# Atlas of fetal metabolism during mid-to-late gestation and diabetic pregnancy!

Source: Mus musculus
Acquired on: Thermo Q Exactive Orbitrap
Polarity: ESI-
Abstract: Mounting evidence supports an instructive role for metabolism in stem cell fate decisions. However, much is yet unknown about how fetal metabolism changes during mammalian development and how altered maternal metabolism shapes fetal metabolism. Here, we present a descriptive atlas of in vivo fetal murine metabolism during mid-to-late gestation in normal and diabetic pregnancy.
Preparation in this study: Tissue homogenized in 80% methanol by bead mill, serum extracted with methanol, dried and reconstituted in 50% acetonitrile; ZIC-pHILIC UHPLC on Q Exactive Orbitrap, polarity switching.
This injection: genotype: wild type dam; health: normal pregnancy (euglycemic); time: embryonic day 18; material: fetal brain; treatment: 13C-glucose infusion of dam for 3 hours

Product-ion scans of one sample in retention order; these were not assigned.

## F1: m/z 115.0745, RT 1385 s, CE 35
- very strong: 115.075	71.012
- medium: 97.027	71.048	68.994
- weak: 51.991

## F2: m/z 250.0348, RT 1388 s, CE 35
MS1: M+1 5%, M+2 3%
- very strong: 166.052
- weak: 206.044	200.012	195.137	166.032	102.904	97.875	90.919	79.956

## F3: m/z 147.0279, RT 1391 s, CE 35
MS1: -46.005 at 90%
- very strong: 147.027	87.007
- strong: 65.949	61.987

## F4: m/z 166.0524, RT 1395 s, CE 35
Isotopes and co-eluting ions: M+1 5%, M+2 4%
- very strong: 166.052
- strong: 79.955
- medium: 68.994
- weak: 122.966	80.963

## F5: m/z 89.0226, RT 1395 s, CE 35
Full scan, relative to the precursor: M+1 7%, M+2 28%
- very strong: 89.023
- medium: 73.010
- weak: 71.012	59.012

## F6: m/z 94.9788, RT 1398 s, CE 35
- very strong: 94.979	76.968

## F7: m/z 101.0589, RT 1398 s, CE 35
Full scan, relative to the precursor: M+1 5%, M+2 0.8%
- very strong: 101.059	56.994
- strong: 60.991
- medium: 99.041
- weak: 88.036	73.028	61.987	57.944

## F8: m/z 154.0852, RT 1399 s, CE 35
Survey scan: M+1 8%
- very strong: 154.085
- medium: 109.160	106.380	99.272	91.243	72.454	65.090	63.359	59.366	57.899	52.622

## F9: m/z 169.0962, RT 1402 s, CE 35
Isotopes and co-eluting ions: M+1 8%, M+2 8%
- very strong: 169.096
- medium: 142.122	125.095	71.012
- weak: 54.915

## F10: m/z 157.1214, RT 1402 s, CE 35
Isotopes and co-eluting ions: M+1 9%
- very strong: 157.121
- medium: 113.059	90.969
- weak: 134.971	109.907	108.066	95.048	64.991	50.006

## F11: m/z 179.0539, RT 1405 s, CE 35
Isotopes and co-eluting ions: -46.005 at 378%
- very strong: 179.054	87.007
- strong: 161.044	141.077	94.991	79.097	77.969

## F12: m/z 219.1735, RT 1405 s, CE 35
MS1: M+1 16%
- very strong: 219.174
- weak: 133.064

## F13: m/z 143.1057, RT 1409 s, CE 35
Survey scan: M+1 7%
- very strong: 143.106
- medium: 99.043
- weak: 99.924	78.998	69.026

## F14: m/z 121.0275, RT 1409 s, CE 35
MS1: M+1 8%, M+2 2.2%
- very strong: 121.028	94.991
- medium: 94.926	93.033	90.869	56.025	51.040

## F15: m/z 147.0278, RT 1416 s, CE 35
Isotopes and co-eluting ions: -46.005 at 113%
- very strong: 147.027
- strong: 117.617	104.700	87.007	55.754

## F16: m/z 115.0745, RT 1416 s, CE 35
- very strong: 115.075	71.012
- medium: 71.049	68.994

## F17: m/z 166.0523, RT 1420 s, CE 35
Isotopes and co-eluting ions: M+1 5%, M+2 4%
- very strong: 166.052
- strong: 79.955
- medium: 68.994
- weak: 122.966	122.031	80.963	79.935

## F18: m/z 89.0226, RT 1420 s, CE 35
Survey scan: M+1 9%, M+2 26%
- very strong: 89.023
- weak: 73.010	71.012	70.089	69.087	63.015	59.012

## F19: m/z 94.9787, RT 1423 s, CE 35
- very strong: 94.979	76.968

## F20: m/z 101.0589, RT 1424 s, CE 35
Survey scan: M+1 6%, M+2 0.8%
- very strong: 101.059	56.994
- strong: 60.991
- weak: 99.041	73.028	72.049

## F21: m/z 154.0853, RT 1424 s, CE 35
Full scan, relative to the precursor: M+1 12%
- very strong: 154.086
- medium: 57.515
- weak: 50.597

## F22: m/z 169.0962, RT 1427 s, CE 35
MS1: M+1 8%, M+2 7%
- very strong: 169.096
- medium: 125.095	71.012
- weak: 142.121	71.091	70.043

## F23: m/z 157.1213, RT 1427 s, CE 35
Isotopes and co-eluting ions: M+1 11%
- very strong: 157.121
- medium: 113.059
- weak: 134.970	125.941	107.940	100.958	96.919	90.969	86.875	70.028

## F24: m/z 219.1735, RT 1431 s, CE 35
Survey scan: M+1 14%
- very strong: 219.174
- weak: 219.251	219.208	219.130	219.113	219.085

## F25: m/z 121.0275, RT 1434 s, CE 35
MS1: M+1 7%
- very strong: 121.028
- strong: 94.991
- medium: 93.033	79.956	50.962

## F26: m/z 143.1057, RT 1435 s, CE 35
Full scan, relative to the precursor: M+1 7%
- very strong: 143.106
- medium: 99.043	78.998
- weak: 121.015	83.048

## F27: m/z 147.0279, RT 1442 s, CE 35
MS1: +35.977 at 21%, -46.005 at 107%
- very strong: 123.010	85.028	63.038

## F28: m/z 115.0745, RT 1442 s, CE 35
- very strong: 115.075	71.012
- medium: 109.921	73.988	71.048	68.994	59.012

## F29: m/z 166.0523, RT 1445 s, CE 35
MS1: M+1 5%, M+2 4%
- very strong: 166.052
- strong: 79.955
- weak: 122.965	80.963	68.994

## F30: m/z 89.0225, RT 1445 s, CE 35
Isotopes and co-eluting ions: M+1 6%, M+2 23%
- very strong: 89.023
- medium: 73.010	59.012
- weak: 71.012	60.992

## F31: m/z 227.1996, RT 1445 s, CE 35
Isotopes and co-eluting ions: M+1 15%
- very strong: 227.200
- medium: 183.137	91.240
- weak: 79.721	75.406	73.164	72.696	68.624	66.408	52.043

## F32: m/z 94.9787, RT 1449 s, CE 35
- very strong: 94.979	76.968

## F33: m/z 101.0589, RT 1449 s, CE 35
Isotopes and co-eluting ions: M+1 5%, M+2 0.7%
- very strong: 101.059	56.994
- strong: 60.991
- weak: 99.041	73.028	61.987

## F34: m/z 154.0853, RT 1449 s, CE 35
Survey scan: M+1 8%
- very strong: 154.085
- medium: 133.719	121.835	104.476	82.028
- weak: 66.692

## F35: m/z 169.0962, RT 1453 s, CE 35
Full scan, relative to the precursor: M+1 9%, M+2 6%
- very strong: 169.096
- medium: 125.095	71.012
- weak: 159.842	142.121	140.070	139.997	85.895	81.952	68.012

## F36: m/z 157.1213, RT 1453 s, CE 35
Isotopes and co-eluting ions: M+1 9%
- very strong: 157.121
- medium: 113.059
- weak: 95.048

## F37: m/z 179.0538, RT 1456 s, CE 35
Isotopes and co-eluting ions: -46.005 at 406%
- very strong: 161.044	87.007
- strong: 102.955	83.048

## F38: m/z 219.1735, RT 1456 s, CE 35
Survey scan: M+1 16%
- very strong: 219.174
- weak: 219.270	219.247	219.209	219.115	219.090

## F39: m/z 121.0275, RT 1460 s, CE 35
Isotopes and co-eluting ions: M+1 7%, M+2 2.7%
- very strong: 121.027
- strong: 94.991
- medium: 93.033

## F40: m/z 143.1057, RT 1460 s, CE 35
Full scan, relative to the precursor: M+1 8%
- very strong: 143.106
- medium: 99.043
- weak: 78.998
